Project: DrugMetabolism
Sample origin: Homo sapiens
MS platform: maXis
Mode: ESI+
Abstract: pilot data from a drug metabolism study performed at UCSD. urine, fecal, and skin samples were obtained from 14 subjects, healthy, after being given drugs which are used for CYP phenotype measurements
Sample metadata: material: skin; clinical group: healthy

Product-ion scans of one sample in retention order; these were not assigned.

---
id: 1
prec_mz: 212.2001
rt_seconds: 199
peaks:
  212.202: 93
  193.158: 13
  176.152: 7
  175.146: 21
  155.108: 9
  150.058: 9
  149.057: 100
  143.038: 6
  135.115: 40
  135.080: 10
  133.100: 12
  105.029: 29
  99.040: 22
  83.082: 7

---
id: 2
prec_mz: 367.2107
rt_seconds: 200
peaks:
  367.209: 100
  365.235: 9
  365.196: 28
  365.136: 38
  365.056: 4
  349.163: 5
  279.123: 4
  251.128: 5
  223.096: 10
  219.107: 4
  213.104: 5
  207.089: 4
  169.101: 4
  93.069: 4

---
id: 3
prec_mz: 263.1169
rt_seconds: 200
peaks:
  263.119: 21
  261.110: 100
  139.034: 4
  115.068: 2

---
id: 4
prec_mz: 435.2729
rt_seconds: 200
peaks:
  435.273: 100
  433.253: 16
  433.218: 19
  417.266: 3
  401.219: 4
  377.231: 3
  367.216: 3
  321.168: 3
  279.124: 3
  261.106: 3
  245.127: 3
  231.117: 3
  163.080: 3
  127.071: 3

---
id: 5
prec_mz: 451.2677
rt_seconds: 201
peaks:
  451.266: 100
  449.250: 48
  448.303: 7
  394.230: 4
  393.223: 10
  391.205: 4
  336.186: 8
  335.182: 16
  333.168: 4
  293.131: 3
  267.162: 3
  235.101: 3
  207.100: 3
  167.067: 3

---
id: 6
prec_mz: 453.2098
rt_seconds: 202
peaks:
  453.211: 57
  451.266: 100
  451.193: 6
  450.228: 4
  393.224: 7
  377.193: 6
  335.183: 23
  333.153: 4
  309.168: 15
  261.108: 9
  251.130: 6
  235.094: 4
  165.087: 5
  137.095: 4

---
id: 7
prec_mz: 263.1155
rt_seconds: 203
peaks:
  263.115: 22
  261.110: 100

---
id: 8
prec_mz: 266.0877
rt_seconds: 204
peaks:
  253.012: 33
  251.886: 15
  249.148: 23
  233.007: 17
  216.091: 13
  200.987: 33
  194.102: 13
  179.105: 27
  163.073: 96
  155.104: 66
  151.109: 19
  127.109: 39
  107.062: 12
  105.029: 100

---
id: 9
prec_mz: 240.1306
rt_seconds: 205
peaks:
  164.077: 9
  163.074: 100
  123.041: 2
  117.088: 10
  105.030: 22

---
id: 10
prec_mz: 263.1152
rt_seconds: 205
peaks:
  263.116: 24
  261.110: 100

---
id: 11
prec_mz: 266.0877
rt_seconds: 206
peaks:
  266.088: 14
  253.014: 100
  251.018: 10
  239.134: 12
  235.004: 44
  212.984: 25
  210.987: 12
  200.982: 18
  164.074: 15
  163.075: 37
  155.102: 12
  127.108: 11
  117.088: 16
  105.029: 99

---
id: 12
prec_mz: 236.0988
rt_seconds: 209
peaks:
  236.099: 42
  227.058: 11
  213.043: 8
  209.048: 6
  191.036: 6
  189.116: 10
  178.088: 6
  169.066: 10
  163.074: 100
  134.040: 8
  125.094: 8
  115.072: 18
  105.030: 18
  83.078: 6

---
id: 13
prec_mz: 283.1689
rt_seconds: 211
peaks:
  283.173: 59
  263.192: 8
  255.150: 7
  252.118: 7
  238.188: 9
  212.132: 7
  210.992: 7
  189.127: 14
  168.085: 8
  153.122: 8
  137.090: 8
  125.095: 14
  108.047: 19
  107.046: 100

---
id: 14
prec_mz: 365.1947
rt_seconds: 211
peaks:
  365.195: 100
  363.215: 64
  363.179: 41
  318.180: 9
  273.107: 12
  265.143: 13
  251.123: 15
  249.143: 16
  194.156: 9
  179.035: 9
  166.096: 9
  156.102: 9
  147.065: 8
  95.049: 9

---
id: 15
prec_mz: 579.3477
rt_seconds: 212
peaks:
  579.347: 100
  577.335: 59
  576.313: 5
  463.271: 6
  461.248: 6
  369.228: 5
  366.142: 6
  338.106: 6
  337.199: 5
  337.100: 6
  267.160: 14
  261.113: 6
  259.094: 5
  177.126: 6

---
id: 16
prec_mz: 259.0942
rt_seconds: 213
peaks:
  259.094: 100
  151.042: 1

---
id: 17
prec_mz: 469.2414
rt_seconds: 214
peaks:
  467.261: 100
  467.224: 43
  466.262: 18
  335.179: 15
  315.662: 12
  307.084: 13
  304.168: 14
  262.107: 12
  261.111: 84
  259.184: 12
  259.089: 13
  232.142: 16
  225.111: 18
  165.122: 12

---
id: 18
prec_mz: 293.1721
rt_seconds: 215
peaks:
  293.174: 100
  291.162: 22
  277.227: 15
  249.186: 13
  235.128: 51
  215.142: 12
  183.097: 22
  177.087: 30
  165.093: 13
  151.109: 32
  123.040: 56
  111.077: 31
  99.041: 15
  95.080: 16

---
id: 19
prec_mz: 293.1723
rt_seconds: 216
peaks:
  293.173: 100
  275.200: 11
  264.153: 10
  236.135: 18
  235.129: 48
  191.140: 11
  187.115: 13
  183.096: 53
  177.087: 14
  165.093: 10
  155.106: 20
  124.042: 9
  123.038: 60
  111.072: 9

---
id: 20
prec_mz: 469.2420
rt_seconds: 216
peaks:
  469.242: 100
  467.295: 36
  467.264: 60
  467.227: 41
  466.255: 29
  367.177: 20
  261.110: 57
  233.083: 16
  189.113: 16
  183.140: 15
  161.093: 18
  149.092: 18
  145.105: 18
  143.106: 14

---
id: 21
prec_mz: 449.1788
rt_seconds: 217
peaks:
  449.181: 100
  447.318: 4
  447.266: 15
  447.237: 13
  429.251: 21
  411.234: 5
  351.216: 8
  349.200: 5
  333.207: 3
  259.157: 5
  245.139: 4
  241.140: 6
  227.126: 5
  166.094: 4

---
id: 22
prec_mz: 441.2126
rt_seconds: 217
peaks:
  441.213: 18
  439.282: 17
  439.231: 100
  371.255: 16
  312.127: 10
  283.152: 12
  280.122: 11
  264.159: 16
  251.126: 14
  233.076: 19
  217.143: 12
  159.114: 12
  155.103: 14
  143.085: 15

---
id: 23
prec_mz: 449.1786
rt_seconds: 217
peaks:
  449.179: 100
  447.272: 4
  447.236: 4
  429.246: 4
  391.209: 2
  351.216: 2
  333.095: 6
  249.144: 2
  249.110: 2
  245.134: 2
  241.143: 3
  227.124: 3
  193.119: 2
  133.062: 4

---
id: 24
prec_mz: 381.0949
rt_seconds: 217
peaks:
  381.096: 100
  379.213: 36
  343.688: 7
  337.193: 8
  321.138: 8
  307.185: 10
  289.160: 9
  259.204: 9
  233.080: 50
  175.069: 9
  165.122: 12
  149.090: 7
  127.070: 9
  119.083: 8

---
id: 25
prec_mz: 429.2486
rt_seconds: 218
peaks:
  429.255: 40
  427.258: 27
  411.247: 18
  393.257: 15
  295.228: 25
  262.137: 15
  261.107: 14
  233.079: 17
  231.125: 15
  182.148: 16
  159.066: 32
  149.055: 100
  145.061: 13
  109.097: 15

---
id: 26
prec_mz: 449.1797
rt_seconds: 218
peaks:
  449.178: 100
  447.267: 4
  447.233: 7
  429.254: 2
  351.216: 2
  333.095: 5
  251.166: 1
  249.144: 1
  241.139: 1
  227.132: 2
  223.132: 2
  205.090: 2
  183.094: 1
  181.119: 1

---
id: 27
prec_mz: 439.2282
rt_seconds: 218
peaks:
  439.234: 100
  437.250: 22
  437.212: 15
  436.273: 9
  418.996: 9
  355.117: 9
  251.119: 9
  227.124: 8
  209.116: 8
  203.143: 9
  201.130: 13
  176.151: 8
  123.044: 9
  109.062: 9

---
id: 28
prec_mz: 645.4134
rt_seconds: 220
peaks:
  643.332: 8
  642.320: 11
  541.223: 9
  510.198: 8
  405.220: 9
  366.283: 18
  365.280: 100
  344.297: 7
  343.299: 13
  262.214: 7
  240.232: 8
  227.125: 10
  217.106: 7
  147.080: 8

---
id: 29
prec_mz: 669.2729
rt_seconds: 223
peaks:
  669.274: 100
  667.349: 13
  666.349: 5
  610.244: 6
  609.250: 24
  549.237: 14
  489.215: 8
  429.180: 5
  363.214: 5
  353.083: 5
  337.201: 5
  337.102: 8
  231.121: 5
  169.100: 7

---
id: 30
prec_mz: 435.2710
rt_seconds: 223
peaks:
  435.271: 100
  433.257: 29
  399.241: 2
  363.217: 2
  354.679: 2
  335.186: 2
  317.169: 3
  261.109: 2
  228.139: 2
  227.128: 3
  157.082: 1
  153.130: 2
  127.071: 2
  97.028: 2

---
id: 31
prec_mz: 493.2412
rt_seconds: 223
peaks:
  493.240: 100
  491.298: 12
  490.287: 6
  429.260: 3
  366.211: 4
  335.181: 4
  295.142: 3
  283.062: 3
  217.159: 3
  209.150: 4
  183.097: 6
  165.088: 3
  153.086: 3
  151.113: 4

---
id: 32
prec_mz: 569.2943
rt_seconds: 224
peaks:
  569.296: 100
  567.353: 16
  567.311: 33
  566.371: 46
  566.317: 20
  565.371: 9
  415.236: 7
  365.131: 7
  335.182: 7
  333.173: 8
  293.140: 7
  267.152: 8
  177.107: 7
  143.105: 8

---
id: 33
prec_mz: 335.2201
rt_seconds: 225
peaks:
  335.220: 100
  333.204: 12
  333.165: 6
  333.133: 3
  317.208: 3
  277.111: 2
  259.024: 2
  238.039: 2
  213.793: 2
  167.066: 2
  165.088: 2
  149.057: 3
  120.080: 2
  105.067: 3

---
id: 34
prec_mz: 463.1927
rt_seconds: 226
peaks:
  463.196: 100
  461.280: 6
  461.222: 8
  445.326: 3
  443.266: 3
  425.265: 2
  377.192: 2
  331.174: 2
  291.158: 3
  227.124: 3
  209.157: 3
  171.103: 2
  169.121: 2
  155.110: 3

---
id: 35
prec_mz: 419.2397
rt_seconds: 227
peaks:
  419.242: 100
  417.264: 20
  417.220: 15
  399.237: 7
  321.180: 3
  276.127: 4
  271.080: 3
  247.167: 4
  245.139: 4
  227.129: 4
  173.117: 3
  149.056: 6
  127.070: 3
  82.074: 3

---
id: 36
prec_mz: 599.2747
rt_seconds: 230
peaks:
  599.275: 100
  597.365: 69
  597.286: 24
  596.350: 29
  471.191: 17
  415.235: 23
  411.239: 22
  395.246: 16
  386.134: 20
  365.138: 16
  337.105: 23
  245.136: 17
  215.133: 16
  127.110: 15

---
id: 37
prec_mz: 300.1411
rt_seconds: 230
peaks:
  289.166: 4
  277.142: 4
  276.103: 4
  245.070: 9
  243.118: 4
  241.233: 16
  240.232: 100
  226.107: 4
  209.093: 4
  169.125: 4
  158.920: 4
  149.087: 4
  141.091: 4
  133.089: 4

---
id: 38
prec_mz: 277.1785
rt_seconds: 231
peaks:
  277.176: 100
  247.145: 2
  233.220: 2
  215.124: 3
  213.924: 3
  179.172: 2
  177.158: 5
  167.124: 3
  160.056: 3
  156.035: 4
  127.114: 3
  121.096: 4
  119.083: 3
  95.082: 4

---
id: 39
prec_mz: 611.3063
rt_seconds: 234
peaks:
  611.311: 100
  609.330: 31
  609.268: 10
  608.441: 6
  608.370: 8
  608.312: 8
  593.339: 7
  439.244: 5
  423.196: 7
  409.215: 5
  211.095: 5
  209.115: 6
  155.102: 7
  117.089: 5

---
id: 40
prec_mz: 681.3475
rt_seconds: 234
peaks:
  681.352: 100
  679.456: 47
  679.359: 26
  678.428: 9
  678.390: 15
  644.214: 9
  435.230: 9
  401.160: 9
  366.134: 11
  365.195: 12
  365.137: 20
  337.115: 10
  319.111: 10
  283.163: 12

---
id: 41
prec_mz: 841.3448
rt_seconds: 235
peaks:
  841.344: 100
  839.477: 4
  839.421: 7
  837.475: 4
  782.336: 7
  781.328: 23
  723.309: 3
  721.300: 10
  661.292: 4
  541.251: 4
  339.194: 3
  279.177: 3
  227.124: 4
  177.047: 3

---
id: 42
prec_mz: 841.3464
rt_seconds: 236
peaks:
  841.346: 100
  783.334: 2
  782.328: 6
  781.326: 17
  723.305: 1
  722.303: 2
  721.304: 5
  661.291: 2
  601.263: 1
  541.240: 2
  399.225: 1
  339.199: 1
  279.175: 2
  237.167: 1

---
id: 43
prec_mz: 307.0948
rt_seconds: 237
peaks:
  307.094: 100
  305.156: 15
  291.208: 13
  285.078: 12
  273.182: 9
  269.168: 13
  245.068: 14
  234.088: 9
  207.102: 10
  180.071: 20
  172.032: 9
  163.021: 9
  152.079: 11
  99.079: 9

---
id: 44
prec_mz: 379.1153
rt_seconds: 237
peaks:
  379.117: 100
  377.214: 29
  361.265: 14
  297.198: 9
  247.128: 9
  193.119: 10
  191.142: 8
  189.125: 10
  183.108: 10
  179.106: 11
  163.096: 11
  147.115: 15
  133.100: 9
  123.035: 21

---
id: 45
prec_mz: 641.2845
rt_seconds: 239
peaks:
  641.285: 100
  639.413: 4
  639.338: 22
  638.375: 8
  637.358: 5
  471.190: 9
  455.208: 4
  453.179: 19
  435.239: 4
  415.160: 4
  263.077: 6
  245.066: 10
  227.125: 14
  189.043: 4

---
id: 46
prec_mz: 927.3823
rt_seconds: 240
peaks:
  927.383: 100
  869.391: 2
  868.353: 8
  867.362: 11
  832.325: 2
  808.353: 3
  807.349: 8
  747.328: 2
  721.175: 3
  705.386: 2
  622.025: 2
  567.251: 2
  485.252: 2
  349.202: 2

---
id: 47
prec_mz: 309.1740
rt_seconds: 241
peaks:
  307.142: 12
  291.200: 29
  262.182: 12
  184.177: 16
  183.173: 100
  163.103: 13
  151.109: 14
  119.087: 16
  111.077: 17
  109.099: 37
  99.041: 21
  95.081: 35
  85.094: 22
  83.082: 17

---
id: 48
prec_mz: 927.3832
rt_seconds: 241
peaks:
  927.383: 100
  874.384: 1
  868.358: 6
  867.364: 19
  808.324: 2
  807.344: 4
  747.324: 2
  687.293: 2
  627.271: 1
  567.260: 3
  367.222: 2
  365.212: 4
  305.192: 3
  167.083: 1

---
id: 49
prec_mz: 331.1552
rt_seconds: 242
peaks:
  331.155: 26
  307.047: 5
  293.216: 6
  265.215: 9
  255.083: 6
  187.156: 5
  183.167: 6
  166.997: 7
  165.126: 9
  150.982: 16
  149.985: 6
  148.986: 100
  127.114: 5
  93.060: 5

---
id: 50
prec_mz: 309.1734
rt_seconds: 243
peaks:
  307.184: 13
  291.222: 11
  291.195: 23
  275.199: 12
  207.139: 19
  184.175: 18
  183.171: 100
  167.102: 12
  165.092: 11
  123.112: 16
  109.097: 24
  95.088: 11
  85.096: 12
  85.063: 12

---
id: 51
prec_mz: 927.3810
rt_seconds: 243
peaks:
  927.383: 100
  924.488: 2
  923.443: 2
  868.364: 8
  867.366: 14
  807.336: 5
  687.295: 3
  627.278: 2
  622.005: 2
  617.352: 2
  595.307: 2
  425.231: 2
  391.238: 2
  212.117: 2

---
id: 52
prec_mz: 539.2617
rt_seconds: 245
peaks:
  537.340: 29
  537.309: 26
  523.365: 27
  521.344: 21
  505.346: 30
  479.239: 54
  423.178: 25
  299.178: 85
  243.115: 70
  225.104: 19
  187.050: 100
  179.103: 20
  165.130: 18
  143.105: 20

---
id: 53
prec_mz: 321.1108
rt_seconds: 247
peaks:
  321.110: 100
  319.189: 23
  301.268: 10
  279.154: 6
  264.142: 8
  262.127: 8
  239.112: 7
  225.221: 6
  209.118: 7
  205.137: 7
  185.163: 14
  175.158: 7
  169.131: 9
  143.103: 6

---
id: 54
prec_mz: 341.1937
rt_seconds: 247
peaks:
  341.193: 100
  339.252: 22
  325.204: 5
  319.655: 5
  308.192: 5
  269.131: 6
  255.180: 5
  240.232: 7
  237.040: 5
  226.022: 5
  209.057: 4
  163.073: 6
  151.117: 4
  125.076: 5

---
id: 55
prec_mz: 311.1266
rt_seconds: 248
peaks:
  311.127: 100
  309.210: 27
  295.230: 29
  294.221: 26
  293.205: 20
  291.201: 18
  277.215: 31
  275.194: 21
  249.223: 61
  231.206: 20
  197.130: 19
  195.138: 19
  142.938: 21
  141.127: 18

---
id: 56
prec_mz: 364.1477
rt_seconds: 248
peaks:
  356.197: 47
  341.131: 100
  277.131: 49
  237.115: 58
  202.099: 54
  193.128: 51
  188.126: 44
  169.100: 44
  163.072: 53
  151.038: 47
  141.085: 49
  123.114: 47
  123.076: 44
  98.981: 49

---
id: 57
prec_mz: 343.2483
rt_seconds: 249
peaks:
  343.248: 34
  285.026: 12
  284.026: 16
  283.023: 88
  281.028: 8
  269.011: 7
  266.019: 10
  265.015: 23
  239.001: 10
  212.987: 8
  163.078: 20
  149.057: 100
  106.034: 7
  105.029: 75

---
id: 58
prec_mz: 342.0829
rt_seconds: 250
peaks:
  342.082: 13
  340.115: 6
  285.029: 12
  284.029: 15
  283.027: 96
  281.031: 10
  267.014: 6
  265.014: 27
  238.999: 22
  220.989: 6
  212.987: 5
  150.062: 8
  149.057: 100
  105.030: 88

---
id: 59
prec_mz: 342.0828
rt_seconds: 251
peaks:
  342.081: 11
  340.113: 8
  285.027: 13
  284.030: 10
  283.026: 72
  281.031: 7
  265.015: 16
  239.001: 19
  220.989: 6
  182.973: 7
  150.063: 7
  149.057: 100
  106.034: 6
  105.030: 81

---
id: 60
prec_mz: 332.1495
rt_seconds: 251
peaks:
  150.060: 10
  149.058: 100
  105.030: 5
